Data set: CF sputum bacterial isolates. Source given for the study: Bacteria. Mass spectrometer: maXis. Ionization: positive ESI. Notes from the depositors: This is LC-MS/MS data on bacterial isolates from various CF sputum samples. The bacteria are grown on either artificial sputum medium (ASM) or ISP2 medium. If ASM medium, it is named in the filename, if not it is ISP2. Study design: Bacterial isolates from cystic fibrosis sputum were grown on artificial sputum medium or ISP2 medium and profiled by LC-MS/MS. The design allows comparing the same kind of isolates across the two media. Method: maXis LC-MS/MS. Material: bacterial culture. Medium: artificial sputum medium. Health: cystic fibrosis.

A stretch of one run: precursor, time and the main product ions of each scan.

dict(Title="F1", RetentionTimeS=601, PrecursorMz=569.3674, mass_to_charge=[228.0532, 269.9010, 283.2581, 284.2612, 284.2909, 285.2955, 302.3130, 303.3058, 309.3298, 310.3021, 311.2912, 312.3259, 313.3243, 374.1226], rel_int=[188, 195, 616, 546, 999, 324, 247, 188, 181, 237, 971, 619, 184, 181])

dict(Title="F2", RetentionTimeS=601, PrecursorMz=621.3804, mass_to_charge=[123.0053, 171.0949, 209.1174, 263.1951, 283.2642, 313.1801, 313.3000, 314.1859, 316.1696, 325.3769, 553.3899, 554.3920, 555.3935, 619.6083], rel_int=[112, 139, 131, 192, 118, 999, 112, 312, 141, 112, 514, 253, 251, 112])

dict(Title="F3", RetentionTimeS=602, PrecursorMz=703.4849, mass_to_charge=[123.9304, 131.0603, 172.0930, 173.0734, 174.0824, 175.1208, 177.1010, 184.0682, 261.2541, 313.1759, 314.1740, 553.3875, 554.3887, 555.3909], rel_int=[161, 143, 122, 999, 155, 405, 150, 240, 130, 293, 122, 375, 293, 201])

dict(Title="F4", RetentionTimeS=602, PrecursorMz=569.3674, mass_to_charge=[145.8624, 241.0529, 256.2639, 275.2673, 283.2550, 283.2849, 284.1311, 284.2881, 285.2937, 286.3098, 311.2899, 312.3192, 313.3265, 314.3018], rel_int=[174, 186, 148, 267, 160, 276, 171, 999, 369, 154, 566, 401, 427, 273])

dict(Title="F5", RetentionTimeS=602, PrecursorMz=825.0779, mass_to_charge=[439.7638, 465.2344, 477.3406, 504.2953, 558.8114, 559.3682, 559.8640, 560.3676, 560.8657, 561.3594, 561.8649, 562.3470, 823.5510, 825.0737], rel_int=[178, 178, 172, 184, 221, 634, 469, 999, 800, 340, 221, 190, 236, 196])

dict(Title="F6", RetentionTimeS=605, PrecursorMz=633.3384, mass_to_charge=[53.0266, 150.0615, 150.8986, 254.7475, 258.2269, 286.9726, 329.0978, 345.1088, 347.1172, 349.1199, 353.1105, 365.1220, 367.1299, 419.1283], rel_int=[278, 297, 292, 269, 269, 283, 392, 329, 689, 410, 269, 999, 516, 301])

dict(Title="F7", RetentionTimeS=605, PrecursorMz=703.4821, mass_to_charge=[73.0993, 173.0731, 175.1169, 175.2048, 176.0011, 184.0869, 259.1645, 265.8012, 276.9572, 313.1798, 399.3029, 463.8632, 502.3414, 554.3814], rel_int=[194, 999, 470, 137, 155, 204, 165, 147, 142, 219, 152, 139, 155, 253])

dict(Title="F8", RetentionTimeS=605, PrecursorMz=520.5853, mass_to_charge=[255.1763, 407.1090, 424.7830, 464.5533, 479.4215, 481.3811, 499.5005, 499.5716, 518.4816, 518.5793, 520.5806], rel_int=[95, 46, 136, 78, 102, 119, 97, 80, 102, 211, 999])

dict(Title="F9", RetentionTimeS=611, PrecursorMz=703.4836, mass_to_charge=[115.1076, 147.9661, 159.1300, 172.1065, 173.0737, 174.0787, 175.1189, 176.1396, 243.2183, 313.1786, 319.1169, 553.3888, 554.4063, 569.3706], rel_int=[141, 148, 146, 138, 999, 146, 370, 161, 171, 322, 138, 310, 184, 151])

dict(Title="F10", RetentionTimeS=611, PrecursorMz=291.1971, mass_to_charge=[163.1050, 207.8395, 207.8710, 265.1182, 265.2251, 267.0492, 276.1642, 279.0381, 289.2328], rel_int=[918, 699, 220, 739, 300, 999, 918, 120, 999])

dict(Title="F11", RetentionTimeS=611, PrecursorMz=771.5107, mass_to_charge=[52.9428, 101.9214, 184.0670, 220.1937, 224.1586, 237.1576, 241.1021, 242.2798, 245.1863, 292.2044, 314.1782, 530.5535, 553.4752, 554.4038], rel_int=[136, 118, 125, 116, 112, 138, 999, 149, 127, 140, 127, 129, 125, 219])

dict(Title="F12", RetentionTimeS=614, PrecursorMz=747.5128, mass_to_charge=[56.0727, 117.0834, 184.0712, 214.2477, 215.2512, 216.1049, 217.1000, 218.1054, 218.1571, 251.0893, 252.1181, 356.2834, 603.5298, 604.5361], rel_int=[140, 143, 482, 151, 191, 183, 999, 300, 137, 148, 171, 168, 485, 320])
